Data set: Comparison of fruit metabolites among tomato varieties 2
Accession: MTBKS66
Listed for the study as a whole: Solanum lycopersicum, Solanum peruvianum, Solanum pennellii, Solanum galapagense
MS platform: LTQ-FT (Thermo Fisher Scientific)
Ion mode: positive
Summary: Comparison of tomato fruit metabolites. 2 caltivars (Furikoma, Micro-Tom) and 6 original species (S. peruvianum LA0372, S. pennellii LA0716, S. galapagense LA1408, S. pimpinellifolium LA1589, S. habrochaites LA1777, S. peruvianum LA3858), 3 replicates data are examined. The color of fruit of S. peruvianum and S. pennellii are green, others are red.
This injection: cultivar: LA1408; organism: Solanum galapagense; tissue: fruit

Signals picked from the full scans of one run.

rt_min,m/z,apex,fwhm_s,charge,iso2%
30.89,435.250,1.8e4,17,-,-
30.92,142.097,4.6e4,9,-,-
30.92,224.186,1.5e4,26,-,-
30.92,198.185,1.2e4,61,-,-
30.92,539.608,1.1e4,37,-,-
30.92,380.041,9.1e3,46,-,-
30.95,299.305,4.5e4,5,-,-
31.01,236.184,6.4e4,15,-,-
31.01,780.537,7.6e3,15,-,-
31.01,714.533,5.4e3,13,-,-
31.04,379.039,6.3e4,11,-,-
31.07,1101.661,8.4e3,48,-,-
31.10,236.184,6.9e4,49,-,-
31.10,313.237,6.5e4,11,-,-
31.10,329.232,5.2e4,7,1,-
31.10,810.397,3.7e4,15,-,-
31.10,1118.723,3.7e4,265,-,-
31.10,541.612,1.3e4,13,-,-
31.10,198.185,1.3e4,7,-,-
31.10,1118.684,1.0e4,31,-,-
31.13,377.038,7.6e3,15,-,-
31.17,142.098,5.6e4,20,-,-
31.17,329.237,5.6e3,15,-,-
31.23,1140.617,5.2e3,26,-,-
31.26,469.348,9.7e3,22,-,-
31.29,783.555,7.1e3,9,-,-
31.32,239.212,1.6e4,78,-,-
31.35,249.206,2.6e4,31,-,-
31.35,541.281,2.5e4,26,-,-
31.35,382.029,2.1e4,70,-,-
31.35,545.944,1.2e4,7,-,-
31.35,541.616,9.0e3,17,-,-
31.38,236.184,6.9e4,19,-,-
31.44,142.098,5.4e4,11,-,-
31.44,609.310,8.8e3,35,-,-
31.46,236.178,7.3e3,38,-,-
31.49,1495.808,9.2e3,12,-,-
31.52,541.281,3.3e4,31,-,-
31.52,607.265,1.2e4,183,-,-
31.54,309.998,1.8e4,201,-,-
